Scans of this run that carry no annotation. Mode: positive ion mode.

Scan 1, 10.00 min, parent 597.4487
peak_mz,INTENSITY
597.449,999
341.200,231
595.435,175
579.439,75
342.203,53
580.440,32
343.213,32
323.189,28
473.396,25
339.183,23
310.217,20
553.459,20
308.202,17
594.453,15

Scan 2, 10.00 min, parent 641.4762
peak_mz,INTENSITY
641.476,999
639.460,221
581.453,150
502.496,141
520.506,139
264.256,100
383.213,79
582.461,74
518.490,47
385.228,47
280.251,36
579.436,35
500.480,34
323.188,31

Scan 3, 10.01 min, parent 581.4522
peak_mz,INTENSITY
581.453,999
579.437,253
325.204,200
323.187,139
326.209,46
327.221,44
147.095,34
578.427,29
324.193,27
267.200,26
329.199,24
211.130,20
159.096,19
121.077,16

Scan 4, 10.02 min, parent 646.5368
peak_mz,INTENSITY
520.506,999
502.495,967
264.256,723
643.489,519
521.509,376
280.253,348
644.492,293
503.498,280
535.322,193
265.259,187
500.477,152
518.489,109
583.466,108
262.240,98

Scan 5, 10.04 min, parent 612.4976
peak_mz,INTENSITY
612.498,999
609.443,50
610.448,29
297.193,21
355.181,17
609.672,15
355.214,15
147.095,14
341.199,13
149.110,12
200.146,12
359.216,12
353.201,12
357.198,11

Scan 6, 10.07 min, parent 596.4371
peak_mz,INTENSITY
596.436,999
341.199,70
339.183,23
343.216,15
593.423,15
594.422,13

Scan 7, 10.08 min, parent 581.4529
peak_mz,INTENSITY
325.204,999
581.452,639
326.207,229
107.059,172
267.198,140
159.096,91
285.210,68
147.095,66
579.437,62
133.078,60
173.113,58
211.131,58
145.079,54
284.225,53

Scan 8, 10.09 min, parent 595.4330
peak_mz,INTENSITY
595.432,999
341.200,22
593.421,11
339.183,10
309.210,7
343.215,7
308.204,6
310.216,6

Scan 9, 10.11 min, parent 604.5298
peak_mz,INTENSITY
267.197,999
285.210,822
147.095,575
159.096,526
211.131,428
227.164,340
107.059,323
133.077,300
161.113,290
119.061,279
145.080,275
173.113,272
268.201,261
197.116,233

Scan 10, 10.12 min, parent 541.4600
peak_mz,INTENSITY
267.197,999
147.095,963
159.096,950
285.209,723
145.079,682
211.131,553
119.061,543
173.113,511
157.081,446
161.112,424
133.077,406
197.115,389
105.044,389
171.097,376

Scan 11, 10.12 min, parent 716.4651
peak_mz,INTENSITY
716.465,999
460.219,244
497.276,194
354.268,137
404.253,64
713.529,61
461.219,58
184.056,58
462.217,57
714.526,55
581.454,51
498.277,50
385.232,45
325.204,42

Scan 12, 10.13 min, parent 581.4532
peak_mz,INTENSITY
325.204,999
581.452,542
579.439,301
578.446,212
326.207,209
107.059,169
159.096,71
133.078,66
267.197,53
147.094,52
327.214,51
173.112,46
145.078,45
211.131,43

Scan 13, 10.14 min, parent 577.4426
peak_mz,INTENSITY
577.443,999
325.204,564
295.177,105
575.410,99
107.060,93
575.461,87
133.078,38
147.095,33
326.206,30
323.190,26
574.452,26
159.096,25
211.131,24
267.199,23

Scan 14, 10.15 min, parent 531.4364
peak_mz,INTENSITY
531.436,999
529.421,703
528.408,46
391.312,30
392.317,15
407.317,14

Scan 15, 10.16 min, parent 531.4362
peak_mz,INTENSITY
531.435,999
529.420,781
528.406,51
407.308,34
391.311,29

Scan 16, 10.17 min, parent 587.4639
peak_mz,INTENSITY
587.463,999
585.449,293
584.471,237
329.201,83
327.214,32
147.094,28
173.115,26
289.167,26
525.421,24
107.059,24
159.096,24
157.083,23
135.094,22
331.216,22

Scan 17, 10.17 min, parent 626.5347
peak_mz,INTENSITY
626.534,999
624.516,271
623.032,227
623.463,198
369.195,140
624.476,126
297.194,119
85.000,108
311.211,69
99.017,59
341.197,57
624.037,56
371.211,53
367.218,45

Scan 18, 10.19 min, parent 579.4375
peak_mz,INTENSITY
579.438,999
325.204,236
327.218,71
577.434,67
323.189,52
267.198,47
326.207,37
576.491,36
107.059,24
577.497,24
145.078,24
133.078,21
159.097,21
211.131,19

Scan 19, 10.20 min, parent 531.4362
peak_mz,INTENSITY
531.436,999
262.240,344
529.419,294
280.253,51
528.405,35
250.239,34
377.294,22
94.037,16
513.367,15
175.130,14
273.177,13
403.312,13
133.077,12
107.060,10

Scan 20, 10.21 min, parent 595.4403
peak_mz,INTENSITY
595.442,999
309.207,235
499.373,163
310.213,137
339.183,106
593.450,93
341.200,60
531.438,59
308.201,45
592.671,35
592.417,35
343.216,35
340.186,31
592.472,30

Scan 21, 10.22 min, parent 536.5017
peak_mz,INTENSITY
262.240,999
263.243,225
280.251,188
250.239,77
281.255,43
256.250,41
518.490,30
94.037,26
533.451,21

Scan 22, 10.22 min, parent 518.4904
peak_mz,INTENSITY
262.240,999
263.244,220
280.251,200
250.239,100
256.249,39
281.253,30
264.248,20

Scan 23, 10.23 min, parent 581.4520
peak_mz,INTENSITY
581.453,999
579.437,472
327.220,419
325.204,268
323.189,97
328.224,81
326.207,71
262.239,66
578.434,51
275.185,45
269.177,27
159.096,25
145.079,21
107.060,21

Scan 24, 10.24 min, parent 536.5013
peak_mz,INTENSITY
262.240,999
263.243,207
280.251,184
250.239,86
256.249,36
281.254,32
94.038,29
264.248,22

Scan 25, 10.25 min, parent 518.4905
peak_mz,INTENSITY
262.240,999
280.251,178
263.243,173
250.240,74
515.345,59
516.413,39
502.490,33
515.405,31
133.078,28
256.248,28
109.077,28
217.178,27
121.077,26
500.477,26

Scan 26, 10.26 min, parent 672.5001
peak_mz,INTENSITY
416.253,999
672.500,647
352.253,372
417.257,250
608.501,184
353.256,98
669.582,98
418.255,91
670.559,79
609.503,78
218.136,53
669.505,45
610.511,29
611.462,22

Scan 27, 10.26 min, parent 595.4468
peak_mz,INTENSITY
595.444,999
309.210,515
341.200,430
310.212,184
579.435,176
593.451,98
592.413,77
592.668,71
343.214,71
580.439,70
339.183,67
285.171,63
308.198,55
216.097,54

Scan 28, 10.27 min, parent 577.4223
peak_mz,INTENSITY
577.422,999
321.173,150
323.188,66
575.462,36
339.185,35
322.175,31
301.203,27
325.202,24
196.077,19
574.452,14
327.222,12
574.481,11
121.076,10
175.094,9

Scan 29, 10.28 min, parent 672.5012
peak_mz,INTENSITY
672.500,999
416.254,770
352.253,380
417.256,227
608.502,204
353.256,104
609.502,96
669.579,76
670.553,72
418.254,47
354.266,43
218.134,41
610.502,30
284.186,23

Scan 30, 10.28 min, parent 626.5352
peak_mz,INTENSITY
626.534,999
624.504,329
623.033,265
623.458,196
369.233,170
84.999,145
624.031,88
99.017,79
297.193,75
368.249,68
311.214,65
343.215,52
558.480,50
339.184,37

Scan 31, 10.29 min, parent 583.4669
peak_mz,INTENSITY
581.452,999
583.468,665
325.205,307
580.444,217
327.219,124
326.207,47
107.059,41
145.079,34
331.214,32
329.202,31
135.093,29
324.194,28
159.096,27
161.113,26

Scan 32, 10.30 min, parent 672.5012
peak_mz,INTENSITY
672.500,999
416.254,800
352.253,521
608.501,248
417.257,206
353.256,154
609.504,119
670.560,93
669.586,87
669.503,65
669.471,61
218.135,55
418.253,49
150.066,35

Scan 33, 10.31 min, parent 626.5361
peak_mz,INTENSITY
626.536,999
623.465,199
623.028,174
624.519,168
84.999,147
624.469,83
311.209,76
561.426,75
624.037,65
99.017,64
369.236,62
144.080,58
297.193,57
371.210,51

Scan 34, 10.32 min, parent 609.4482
peak_mz,INTENSITY
609.448,999
353.200,207
354.203,54
355.212,18
351.184,12
607.472,12
607.428,10
107.058,7
133.078,6
357.234,6
352.387,5

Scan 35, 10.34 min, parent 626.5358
peak_mz,INTENSITY
626.535,999
623.031,222
623.464,185
624.519,181
84.999,123
624.471,121
99.018,93
311.210,84
367.216,78
624.035,77
297.193,70
341.201,63
565.454,47
369.229,46

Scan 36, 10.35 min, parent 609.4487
peak_mz,INTENSITY
609.448,999
353.200,193
354.203,54
355.211,9
607.431,6

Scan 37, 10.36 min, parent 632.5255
peak_mz,INTENSITY
629.472,999
327.218,630
225.147,518
630.480,491
253.180,255
133.078,233
313.204,207
145.079,205
299.189,195
173.113,187
183.096,186
197.115,184
159.096,174
226.150,156

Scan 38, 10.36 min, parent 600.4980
peak_mz,INTENSITY
267.198,999
597.451,839
600.492,516
598.451,473
343.215,466
285.211,378
225.148,356
159.095,340
173.113,313
211.132,291
171.097,280
268.199,267
197.116,232
133.078,230

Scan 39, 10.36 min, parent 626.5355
peak_mz,INTENSITY
626.535,999
623.032,186
623.461,173
624.520,167
84.999,133
99.017,109
624.470,74
311.212,60
341.201,60
624.033,59
297.196,48
367.219,45
343.215,40
144.078,40

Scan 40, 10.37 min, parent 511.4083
peak_mz,INTENSITY
511.411,999
508.577,135
509.585,117
256.249,111
356.382,81
282.272,76
283.252,72
509.395,59
254.232,41
109.076,37
177.074,28
509.261,25
284.254,24
310.155,22

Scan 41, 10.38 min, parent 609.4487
peak_mz,INTENSITY
609.449,999
353.200,265
354.205,72
607.432,50
549.424,24
355.213,19
351.185,12
225.148,10
145.078,9
133.078,9
171.095,8
550.429,8
173.113,7
105.044,7

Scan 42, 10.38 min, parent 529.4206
peak_mz,INTENSITY
529.420,999
527.406,62
301.203,36
273.169,31
123.057,23
417.325,23
181.061,20
527.288,17
270.213,16
272.156,16
166.070,15
245.138,15
109.073,15
295.150,15

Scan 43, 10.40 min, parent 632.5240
peak_mz,INTENSITY
629.474,999
630.474,531
531.397,235
327.217,206
253.184,142
225.148,132
373.221,119
185.112,119
532.406,110
241.181,107
143.065,102
161.112,100
173.113,100
289.165,87

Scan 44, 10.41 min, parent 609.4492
peak_mz,INTENSITY
609.448,999
353.201,299
354.205,75
607.433,40
159.096,32
225.149,27
253.182,25
145.080,23
133.078,22
197.115,21
199.130,18
185.114,18
355.211,18
119.061,17

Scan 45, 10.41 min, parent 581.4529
peak_mz,INTENSITY
579.438,999
581.452,731
325.203,314
323.189,109
578.423,50
326.205,49
327.219,49
324.190,35
147.095,29
294.231,28
133.076,28
327.188,25
239.222,23
579.373,23

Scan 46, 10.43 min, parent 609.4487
peak_mz,INTENSITY
609.449,999
353.201,325
354.204,71
225.148,47
159.096,46
607.467,41
145.080,37
253.180,36
355.213,34
157.080,31
147.095,29
133.078,29
267.197,28
325.203,26

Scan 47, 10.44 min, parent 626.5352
peak_mz,INTENSITY
626.535,999
623.465,376
624.469,192
84.999,162
624.520,124
311.211,111
563.442,76
297.195,66
623.031,62
367.217,46
564.447,44
144.079,44
581.489,34
565.454,28

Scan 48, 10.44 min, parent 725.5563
peak_mz,INTENSITY
725.556,999
469.309,374
470.314,121
723.563,45
722.564,36
685.438,16
471.318,16
666.537,14
337.263,13
428.369,13
723.497,11
722.483,11
551.328,9
593.520,9

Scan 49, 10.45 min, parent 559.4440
peak_mz,INTENSITY
459.352,999
460.354,313
203.098,167
557.452,166
538.515,128
539.523,103
284.282,94
266.271,76
159.096,76
147.096,58
107.059,58
145.080,55
119.060,49
461.360,46

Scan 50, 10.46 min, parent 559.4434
peak_mz,INTENSITY
459.351,999
460.354,287
203.099,225
538.515,197
266.270,196
557.453,191
284.281,153
539.519,127
109.075,94
267.275,72
461.357,69
107.060,68
520.503,67
147.093,59

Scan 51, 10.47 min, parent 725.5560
peak_mz,INTENSITY
725.556,999
469.309,340
470.313,97
722.555,42
723.562,33
723.525,20
428.369,18
471.315,17
723.614,16
666.546,16
667.541,15
337.266,10
109.075,10
593.513,9

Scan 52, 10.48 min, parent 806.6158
peak_mz,INTENSITY
806.614,999
803.612,10
804.605,5

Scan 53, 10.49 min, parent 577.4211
peak_mz,INTENSITY
577.421,999
575.459,10
321.172,9
325.205,9
323.188,8
575.414,6
339.183,5

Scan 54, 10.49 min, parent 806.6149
peak_mz,INTENSITY
806.615,999
803.611,10
738.577,5
804.593,5
496.325,5

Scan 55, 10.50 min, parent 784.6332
peak_mz,INTENSITY
276.257,999
586.555,340
277.259,236
259.229,197
587.559,192
328.310,180
604.568,179
424.373,151
766.624,137
294.268,121
588.566,102
605.567,86
767.626,69
366.329,48

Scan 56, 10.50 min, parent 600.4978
peak_mz,INTENSITY
163.054,999
299.190,581
598.477,544
343.217,527
281.177,504
597.454,478
177.071,471
253.182,339
145.080,250
147.096,249
225.150,214
159.096,195
105.043,184
178.074,168

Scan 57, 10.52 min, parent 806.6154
peak_mz,INTENSITY
806.614,999
738.568,67
739.573,48
803.618,32
804.616,16
740.573,15
228.183,13
614.556,12
482.325,11
737.594,10
499.340,9
358.300,9
804.555,9
496.331,8

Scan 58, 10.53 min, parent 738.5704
peak_mz,INTENSITY
738.570,999
614.548,281
482.324,238
358.301,132
615.553,112
483.327,86
359.304,55
663.527,34
664.530,33
408.284,29
616.553,27
484.327,20
315.182,20
360.315,17

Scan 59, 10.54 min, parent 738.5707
peak_mz,INTENSITY
738.570,999
614.547,355
482.324,288
358.300,212
615.552,124
483.328,97
359.303,69
664.534,43
407.278,32
616.553,32
408.284,31
663.522,30
484.324,23
360.315,22

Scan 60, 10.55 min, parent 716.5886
peak_mz,INTENSITY
336.317,999
337.320,216
460.341,191
168.049,187
150.036,56
713.535,50
461.345,41
714.551,36
592.563,32
428.366,31
338.322,26
716.592,21
184.055,20

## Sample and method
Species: Sarcophyton glaucum
Instrument: maXis
Sample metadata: extract: dichloromethane-methanol (1:1); material: soft coral crude extract; method: C18 reverse phase, ESI positive, maXis; strain: S. glaucum clade D; latitude and longitude as deposited: 7.26 N, 134.52 E; setting: Short Drop-Off, outer slope
Title: Sarcophyton coral samples from Palau
MassIVE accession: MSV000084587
